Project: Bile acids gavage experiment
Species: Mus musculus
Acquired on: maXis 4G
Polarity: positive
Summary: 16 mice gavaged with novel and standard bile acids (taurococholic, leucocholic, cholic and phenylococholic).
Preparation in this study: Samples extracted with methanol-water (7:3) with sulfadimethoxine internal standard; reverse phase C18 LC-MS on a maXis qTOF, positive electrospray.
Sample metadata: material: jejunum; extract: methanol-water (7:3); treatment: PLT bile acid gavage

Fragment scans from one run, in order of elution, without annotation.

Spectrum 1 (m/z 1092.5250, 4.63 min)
395.2599:9 413.2768:14 462.2701:48 463.2729:20 464.2792:21 480.2677:25 498.2787:23 516.3004:17 520.2625:17 538.2734:84 539.2814:26 540.2709:13 554.2491:11 558.2448:13 560.2646:100 561.2683:24 565.4025:32 573.2972:9 1055.5603:14 1072.5463:10 1075.5686:34 1076.5354:14 1077.5427:14 1081.0161:10 1089.0133:12 1089.5090:10 1090.5226:12 1092.5253:41

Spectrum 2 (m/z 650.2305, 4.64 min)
367.1180:4 462.2643:2 554.2445:100 555.2474:29 556.2440:11 557.2426:5 572.2542:15 573.2557:6 574.2510:3

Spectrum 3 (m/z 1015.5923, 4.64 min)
168.0712:3 187.1070:3 337.2504:11 338.2502:3 462.2656:100 463.2653:27 464.2809:24 465.2788:9 480.2751:76 481.2792:21 482.2726:10 483.2967:3 496.2777:3 498.2885:83 499.2878:25 500.2899:10 504.2836:4 516.2344:4 516.2930:46 517.3059:12 518.3016:6 520.2686:7 522.2901:3 538.2781:12 554.2446:16 556.2401:4 560.2771:7 1015.5908:4

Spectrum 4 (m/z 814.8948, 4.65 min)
337.2485:5 395.2560:5 462.1921:7 462.2675:33 463.2649:8 480.2736:18 498.2879:19 499.2796:7 500.2058:5 502.2479:11 516.3015:17 517.2827:7 517.3213:5 518.2393:5 520.2740:14 522.2766:5 533.3221:7 536.2565:5 538.2829:100 539.2842:30 540.2865:14 554.2374:15 555.2461:6 560.2711:13 749.3492:5 793.8733:5 803.8931:6 814.8868:13

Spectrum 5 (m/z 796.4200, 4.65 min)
337.2466:12 359.2120:5 373.2748:5 387.2053:4 462.2658:77 463.2711:19 464.2697:8 465.2666:5 480.2772:51 481.2833:16 482.2863:15 483.2736:4 498.2859:53 499.2963:22 500.2882:8 516.2983:26 517.2834:8 517.3185:5 518.3177:5 521.2811:5 522.2862:4 533.3218:4 538.2805:100 539.2805:18 540.2830:6 554.2438:16 560.2619:17 572.2539:4

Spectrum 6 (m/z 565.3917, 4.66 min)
109.1035:2 158.0936:4 175.1178:6 228.0976:2 337.2488:5 494.3417:4 500.2076:2 516.1795:5 517.1783:3 518.2162:3 520.2678:3 524.2323:2 534.1973:6 535.1934:2 536.2342:4 538.2477:2 546.2506:3 546.7512:4 547.2529:2 547.3770:3 547.7675:2 552.2084:3 554.2412:23 555.2431:4 556.2555:2 562.2520:5 563.2486:3 565.3948:100

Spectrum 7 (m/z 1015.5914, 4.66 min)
126.0232:4 227.1526:4 337.2481:12 338.2595:6 462.2649:100 463.2692:35 464.2785:14 465.2807:6 480.2742:65 481.2816:32 482.2794:6 497.2707:4 498.2856:78 499.2874:19 500.2944:10 502.2600:3 516.2945:35 517.3000:12 518.3031:4 521.2729:3 538.2723:20 539.2823:5 540.2863:4 554.2473:16 555.2301:5 555.2631:4 560.2703:4 1015.5947:4

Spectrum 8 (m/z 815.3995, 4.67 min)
229.1544:6 337.2539:16 462.2189:5 462.2668:17 463.2777:14 464.2593:8 464.2968:6 480.2742:12 481.2715:5 498.2933:14 499.2859:7 500.2141:4 502.2653:4 516.2984:10 520.2613:13 522.2993:5 536.2038:4 538.2791:100 539.2797:25 540.2390:5 540.2790:14 554.2447:15 555.2428:9 560.2516:14 802.8680:5 802.9094:4 811.8884:4 812.9002:6

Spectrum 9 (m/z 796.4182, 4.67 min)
319.2356:6 326.2373:11 337.2502:15 413.2683:6 462.2638:96 463.2727:29 464.2877:18 465.2883:9 480.2769:72 481.2787:31 498.2855:61 499.2939:20 500.2776:8 516.3018:26 517.2994:7 518.3003:6 520.2643:10 522.2818:8 534.3209:5 536.2407:7 538.2795:100 539.2900:26 540.2850:8 541.2770:5 546.2675:6 554.2402:16 556.2878:5 560.2649:16

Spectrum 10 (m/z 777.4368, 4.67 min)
246.1250:7 337.2480:11 338.2455:6 399.2303:6 420.2252:7 430.3022:6 462.2661:100 463.2669:36 464.2827:25 465.2760:10 466.3132:9 468.2733:9 480.2779:88 481.2812:41 498.2897:89 499.2936:23 500.2989:15 516.2953:34 517.3046:16 518.3012:19 532.3096:15 533.3109:11 538.2778:50 539.2850:11 540.2710:7 554.2496:19 556.2435:6 560.2586:11

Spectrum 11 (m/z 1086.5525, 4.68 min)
204.0894:9 215.1362:9 462.2666:41 463.2661:11 464.2599:12 480.2774:37 482.2778:12 498.2823:25 516.2994:16 520.2679:18 538.2769:100 539.2742:36 554.2369:18 560.2612:48 561.2716:18 825.9121:9 966.5294:9 1051.5051:15 1051.5441:13 1052.5148:18 1053.5217:9 1053.5947:13 1054.6465:12 1069.5477:20 1070.5515:22 1083.5328:11 1084.5221:9 1086.5443:12

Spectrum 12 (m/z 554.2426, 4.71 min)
120.0835:1 148.0042:1 359.2335:1 395.2605:1 413.2690:2 484.2445:2 485.2484:1 500.2136:2 502.2526:2 516.1941:1 518.2249:3 519.2178:1 520.2590:1 536.2346:16 537.2438:2 538.2407:2 538.2691:1 539.2429:1 552.2275:2 554.2440:100

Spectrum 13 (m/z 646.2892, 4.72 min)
120.0841:3 130.0886:2 136.0787:2 197.1259:2 282.1292:2 536.2428:3 554.2445:100 555.2479:21 556.2373:6 572.2542:15 573.2614:2

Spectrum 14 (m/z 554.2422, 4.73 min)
147.0806:1 148.0069:3 177.0641:1 337.2496:1 395.2560:2 413.2608:2 477.3213:1 483.3146:1 484.2440:2 484.3070:1 500.2104:2 501.2165:1 502.2176:2 502.2631:2 503.2821:1 516.1769:1 518.2239:4 519.2162:1 520.2726:1 522.2552:1 534.2039:1 536.2316:9 537.2355:3 538.2400:2 538.2861:1 544.2648:1 552.2292:2 554.2446:100

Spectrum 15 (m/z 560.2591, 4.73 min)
152.0345:2 169.0633:3 175.1224:2 213.1679:2 227.1046:2 242.0120:2 337.2453:3 338.2558:2 413.2649:2 464.2579:2 504.2271:2 506.2331:3 508.2190:2 516.1923:4 518.2252:3 520.2313:2 523.2328:2 524.2384:3 536.2269:3 542.1811:2 542.2348:2 542.3218:2 543.3278:2 554.2454:5 555.2580:4 557.2432:3 558.2442:11 560.2601:100

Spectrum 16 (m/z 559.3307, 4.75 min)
97.1072:4 159.0777:4 228.1781:4 317.2089:5 330.1426:4 337.2635:5 388.2087:4 397.0785:5 423.2350:4 464.2801:4 506.2339:9 521.7323:4 524.2444:20 534.2029:5 538.2350:9 538.7655:7 539.2549:7 540.2906:5 541.2746:6 550.2728:4 554.2390:36 555.2426:8 556.2471:38 556.7908:5 557.2639:15 557.3436:5 557.7534:4 559.3331:100

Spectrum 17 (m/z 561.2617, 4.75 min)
87.1072:5 120.0836:8 173.0965:7 183.1117:6 185.1256:5 201.1266:7 270.1927:5 279.1835:5 333.1523:5 482.3288:5 500.2266:5 506.2322:14 507.2492:5 514.1556:5 521.1655:7 522.1707:6 523.2596:5 524.2422:35 525.2471:12 526.2454:6 538.1844:5 542.2578:5 549.7625:5 554.2429:27 558.2490:21 559.2407:17 559.3406:100 561.2657:86

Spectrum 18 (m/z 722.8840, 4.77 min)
86.1023:14 129.1063:6 169.0634:6 169.0980:18 187.0725:53 188.0726:6 244.1255:6 254.1495:30 260.1939:11 272.1600:28 282.1417:15 300.1530:100 301.1557:8 375.2182:19 379.1999:11 380.2061:8 397.2181:12 462.2652:7 468.2505:7 480.2749:6 488.2979:7 554.2501:9 555.2562:6 556.2570:6 573.3157:49 573.8175:23 574.3123:12 722.8857:21

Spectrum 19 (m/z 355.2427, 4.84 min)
105.0729:11 107.0936:12 109.1097:6 121.0921:5 133.1111:9 143.0959:6 145.1032:8 148.1173:7 165.0944:6 192.0956:6 200.1497:7 200.1982:12 212.9342:7 215.0920:5 217.9332:7 221.0980:8 222.1267:5 233.1181:6 247.1059:6 257.0591:6 285.1079:5 287.1401:8 334.1128:6 335.1866:7 337.2196:7 340.1050:5 341.2047:6 355.2444:100

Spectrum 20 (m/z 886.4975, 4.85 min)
136.0769:6 145.0568:7 169.0957:6 183.1544:7 215.1329:7 217.1420:8 229.1164:7 229.1514:12 232.1039:6 239.1308:6 261.1111:10 279.2308:10 330.1414:7 462.2565:7 464.2665:12 554.1622:8 554.2479:100 555.2538:34 556.2463:18 558.2390:7 559.9808:6 560.2612:12 564.6855:8 572.2505:18 575.2637:8 612.3430:8 842.8625:6 886.4950:25

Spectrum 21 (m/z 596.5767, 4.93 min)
147.0833:7 169.0970:13 175.0851:12 188.0993:7 233.0724:7 235.1070:100 236.1091:7 240.1315:10 256.1629:8 263.1013:25 266.1621:9 284.1756:15 337.2514:8 355.2086:15 364.1523:26 468.2935:7 510.2599:8 512.2621:8 522.2772:7 536.2296:10 539.3284:11 554.2437:60 555.2381:33 556.2338:12 572.2576:30 573.2360:10 574.2537:7 594.3104:10

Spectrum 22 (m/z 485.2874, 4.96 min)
116.0620:4 120.0846:5 171.1198:5 175.1191:7 185.1359:5 215.1125:5 215.1730:5 243.1747:8 260.1704:4 268.1492:4 292.1802:5 319.2337:5 337.2525:20 338.2490:14 344.1249:4 412.2829:100 412.3349:5 413.2874:18 430.2916:22 431.3042:20 432.1532:4 448.3029:6 464.8724:4 465.2746:4 466.3171:6 468.3242:5 470.2918:13 483.3235:4

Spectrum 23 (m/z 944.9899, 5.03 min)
185.1639:5 187.1071:9 204.0780:5 244.1247:6 244.1546:5 263.1347:7 355.2621:7 373.2615:6 431.2845:9 516.2991:10 517.3092:7 520.2754:7 533.3141:6 536.2655:7 536.3306:5 537.3188:5 538.2798:100 539.2817:23 540.2801:8 554.2477:12 556.2599:5 560.2625:7 676.8773:6 743.8885:5 817.7324:5 827.8950:5 943.4327:5 945.0003:17

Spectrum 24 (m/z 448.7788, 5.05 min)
135.1196:12 147.1182:11 149.1351:9 159.1202:16 160.1244:9 161.1345:10 171.1211:8 175.1516:10 177.1260:8 180.1451:8 185.1331:8 191.1490:13 195.1377:10 213.1686:7 255.2054:7 319.2448:9 337.2511:22 353.2447:8 355.2616:96 356.2660:26 373.2726:50 391.2805:12 411.2103:13 414.2924:10 429.2263:25 433.2403:12 445.2046:8 447.2387:100

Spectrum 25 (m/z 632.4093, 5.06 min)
135.0912:3 159.1222:9 161.1357:3 173.1306:3 207.1391:5 223.1257:4 241.1877:3 335.2303:3 337.2531:6 338.2572:3 343.2636:3 355.2206:5 355.2616:100 356.2641:19 357.2684:6 373.2738:47 374.2727:10 391.2816:8 429.2498:6 431.2740:34 432.2784:6 447.2389:4 465.2501:8 481.2436:7 482.2455:3 483.2600:3 538.2480:5 556.2582:4

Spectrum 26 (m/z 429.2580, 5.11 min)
120.0767:2 123.0836:2 128.0702:3 135.0841:5 143.0383:2 143.0866:4 148.1207:2 161.1032:3 161.1322:4 165.1332:2 169.1108:3 183.1161:3 189.1696:3 197.1331:3 210.1370:4 223.1470:4 227.1402:3 239.1769:4 253.0576:3 258.8769:2 261.1785:3 311.1979:4 335.2418:3 344.1517:2 371.2583:3 409.2020:5 427.2169:4 429.2603:100

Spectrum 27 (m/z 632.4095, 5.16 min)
159.1174:4 161.1323:4 223.1307:6 249.1783:4 337.2512:8 338.2538:5 353.2422:7 355.2627:46 356.2621:14 357.2779:3 371.2579:5 373.2732:45 374.2719:15 391.2833:17 392.2795:6 431.2749:31 432.2794:8 447.2441:7 465.2436:4 481.2398:4 538.1516:3 538.2448:7 539.2564:5 557.2714:4 614.3971:5 615.4069:3 623.3948:3 632.4119:100

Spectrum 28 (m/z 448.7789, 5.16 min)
95.0885:3 105.0712:3 147.1180:4 159.1187:11 161.1342:3 181.1192:3 195.1369:3 199.1478:4 247.1699:6 337.2486:6 338.2578:5 345.2754:3 353.2438:3 355.2593:31 356.2603:12 373.2747:7 374.2722:3 391.2808:3 412.2283:3 428.2619:4 428.7720:3 429.2305:21 430.2332:7 437.2711:6 437.7678:3 445.2230:3 446.2710:4 447.2399:100

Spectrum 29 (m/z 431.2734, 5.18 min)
123.1250:2 145.1071:2 147.1184:5 148.0490:2 154.0106:2 158.0760:2 159.1170:3 161.1363:3 173.1219:2 179.1483:3 187.1428:2 199.1501:2 201.0086:2 227.1332:3 249.1766:2 255.2092:2 276.1785:2 277.2190:2 311.1661:2 328.9218:2 337.2481:2 355.2274:2 411.1996:2 411.2434:3 413.2448:2 428.9949:2 429.2593:15 431.2753:100

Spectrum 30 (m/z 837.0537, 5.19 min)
373.2705:2 391.2771:3 429.2585:14 430.2649:2 431.2741:100 432.2778:18

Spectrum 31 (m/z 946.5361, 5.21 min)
198.1349:4 217.0844:5 227.1783:4 229.1535:10 243.1337:4 326.1828:5 339.2632:5 431.2789:9 520.2744:5 522.2889:9 536.2450:6 537.2418:8 538.2512:100 539.2596:22 540.2571:15 541.2518:4 542.2544:4 544.2674:10 545.2713:6 556.2613:42 557.2643:19 558.2758:4 560.2574:5 701.3703:4 901.4527:5 943.9897:22 944.9892:4 946.5430:18

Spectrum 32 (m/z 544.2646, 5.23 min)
149.1375:3 175.0789:3 187.1492:3 234.1214:3 237.1421:3 242.0173:3 270.1925:5 273.1898:4 277.2073:5 305.2111:13 369.1770:3 404.4816:4 407.2313:5 424.4776:10 428.2687:3 444.3052:3 466.3121:13 467.3239:3 480.9876:4 506.2310:5 520.2352:6 524.2230:5 526.2545:8 536.2355:5 539.2452:6 541.2698:4 542.2438:10 544.2653:100

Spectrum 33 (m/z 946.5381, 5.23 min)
186.1266:5 215.1449:8 219.1242:6 229.1600:5 265.1952:6 300.1074:5 357.1796:6 357.2173:5 429.2689:7 462.2727:6 464.2740:15 504.2915:6 522.2843:20 523.2790:10 536.2274:7 538.2674:58 539.2426:10 539.2816:20 540.2509:10 544.2657:21 556.2591:19 557.2646:6 664.2781:6 756.8672:6 943.9903:100 944.5109:10 945.0009:24 946.5435:51

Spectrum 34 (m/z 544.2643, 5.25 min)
86.1054:5 95.0902:5 117.0332:4 123.0463:8 129.1069:4 135.0064:6 161.1369:4 213.1637:5 225.1088:5 289.1097:4 329.2117:4 363.3356:4 379.1990:5 381.9314:4 409.1845:4 424.4680:4 427.2006:8 439.1885:5 463.2520:4 466.3125:6 475.0753:4 490.2636:4 503.2390:5 526.2477:6 541.2457:5 542.2407:5 542.6826:5 544.2655:100

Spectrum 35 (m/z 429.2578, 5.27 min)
91.0584:4 119.0898:4 121.1042:6 122.1100:4 133.1054:3 135.0828:3 135.1118:5 138.0441:3 146.1084:4 147.1231:4 149.1021:4 157.1009:3 159.1154:4 163.0781:3 185.1268:3 185.1593:5 186.1419:3 210.0815:3 212.0026:3 231.1897:3 256.9012:3 258.0994:3 276.8868:3 284.1230:4 330.9277:3 344.2717:3 355.2693:5 429.2600:100

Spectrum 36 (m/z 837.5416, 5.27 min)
429.2590:100 430.2622:32 431.2731:21 432.2799:3 447.2627:3

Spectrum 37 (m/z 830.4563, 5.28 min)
121.0856:7 160.0081:7 213.1615:8 230.1141:13 315.2024:7 343.1674:8 343.1971:19 353.2433:9 371.2613:17 389.2731:15 407.2769:30 408.2543:9 408.2787:8 424.3062:16 425.3112:8 429.2603:100 430.2652:8 431.2784:7 442.2723:7 447.2738:11 465.2789:7 544.2585:10 556.2180:9 557.2885:7 577.2881:8 682.5497:9 697.0130:8 706.3880:7

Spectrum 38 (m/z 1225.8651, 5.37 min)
355.2618:8 356.2653:2 373.2717:34 374.2751:9 391.2819:5 799.5698:11 800.5732:6 817.5797:100 818.5833:52 819.5845:14 820.5883:2

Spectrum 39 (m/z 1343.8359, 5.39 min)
431.2750:3 839.5642:100 840.5674:52 841.5706:13 842.5743:2

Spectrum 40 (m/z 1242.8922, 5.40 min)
355.2601:4 373.2717:11 374.2754:3 391.2819:2 426.3193:62 427.3230:16 428.3265:2 431.2743:8 632.4121:7 632.9142:5 799.5699:4 800.5750:2 817.5810:100 818.5837:51 819.5862:14 820.5915:2 834.6073:57 835.6114:29 836.6093:7 837.0582:5 837.5555:3 839.5624:36 840.5641:4 855.5289:6 856.5313:3

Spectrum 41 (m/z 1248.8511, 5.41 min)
373.2731:3 426.3190:5 427.3233:4 431.2746:24 432.2787:6 632.4128:3 632.9141:3 817.5830:5 818.5847:8 819.5865:6 835.6119:3 836.6131:3 837.5583:2 839.5635:100 840.5665:53 841.5684:16 842.5715:3 855.5276:3

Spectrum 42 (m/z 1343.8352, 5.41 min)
431.2747:2 839.5645:100 840.5681:54 841.5700:15 842.5730:2

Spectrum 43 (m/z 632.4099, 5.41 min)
337.2487:4 355.2614:100 356.2650:23 357.2662:3 373.2717:37 374.2748:11 410.2545:2 419.2660:2 428.2633:3 431.2752:8 447.2372:4 465.2506:14 466.2548:4 483.2593:4 623.4043:2

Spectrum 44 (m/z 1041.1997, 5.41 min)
355.2578:10 356.2651:6 373.2717:28 374.2732:12 389.2687:3 391.2815:5 632.4102:87 632.9113:76 633.4152:48 633.9142:12 634.9107:4 799.5703:7 800.5707:6 817.5797:100 818.5862:47 819.5878:16 820.5922:3 835.5810:4 836.5555:44 837.0574:57 837.5583:26 838.0602:10 839.5488:4 855.5297:86 856.5336:48 857.5442:16 858.5457:3 859.5153:3

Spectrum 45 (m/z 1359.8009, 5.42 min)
855.5285:100 856.5317:52 857.5328:14 858.5377:3 1263.8177:15 1264.8235:12 1265.8341:5 1359.8035:2

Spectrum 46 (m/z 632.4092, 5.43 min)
337.2525:4 355.2613:100 356.2639:21 373.2722:39 374.2750:13 410.2525:2 431.2773:12 432.2889:2 447.2430:3 465.2529:13 466.2597:3 483.2585:5

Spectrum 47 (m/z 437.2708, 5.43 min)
107.0915:8 121.1035:5 141.0919:4 145.1026:4 147.1153:7 189.1569:3 199.1382:4 204.1125:3 213.1679:6 221.1549:5 245.1534:6 255.2055:3 259.1597:4 293.1418:3 309.2501:3 355.2097:5 355.2611:100 356.2635:25 374.2708:5 400.2088:3 407.1580:3 409.1856:30 410.1813:10 411.1729:6 425.1730:6 427.1901:28 428.1917:8 429.1773:5

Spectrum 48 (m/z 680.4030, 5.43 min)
337.2488:4 355.2611:100 356.2668:23 357.2686:6 373.2710:74 374.2731:19 391.2819:6 410.2548:2 428.2696:5 428.7672:5 437.2797:3 437.7749:3 465.2482:3 466.2622:2 483.2609:3 614.9116:2 623.4119:7 623.9062:7 624.4034:3 632.4113:23 632.9122:18 633.4195:10 633.9149:3

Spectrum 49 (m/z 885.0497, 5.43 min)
337.2514:3 355.2635:34 356.2661:7 373.2746:55 374.2735:22 389.2627:5 391.2827:8 623.4084:4 623.8984:9 631.9025:4 632.4110:100 632.9150:67 633.4152:31 633.9102:14 634.4094:8 799.5593:5 817.5864:46 818.5840:20 819.5818:7 836.5565:11 837.0582:19 837.5628:9 838.0760:7 853.5228:4 855.5322:71 856.5323:37 857.5315:10 858.5358:4

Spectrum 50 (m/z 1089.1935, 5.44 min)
355.2645:13 373.2721:42 374.2674:7 390.2698:5 431.2724:7 441.2965:5 508.2751:7 632.4072:29 632.9120:18 633.4181:15 633.9163:7 677.3921:5 678.4204:5 684.4261:5 799.6043:7 817.5778:100 818.5865:62 819.5888:12 836.5522:37 837.0558:40 837.5459:32 838.0682:21 839.5455:6 840.5458:7 855.5334:54 856.5281:19 857.5247:6 946.5394:6

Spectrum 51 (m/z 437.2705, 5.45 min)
95.0919:4 105.0774:5 145.1051:9 147.1171:4 184.0738:15 199.1476:5 209.1291:4 215.1821:5 226.1551:4 230.1624:4 241.1957:4 245.1156:4 245.1546:6 259.1677:6 273.1814:4 289.2278:4 319.2368:4 350.2202:5 355.2634:100 356.2706:29 373.1561:4 396.0938:5 405.1414:5 409.1771:27 410.1825:4 426.1825:5 427.1888:18 428.1970:9
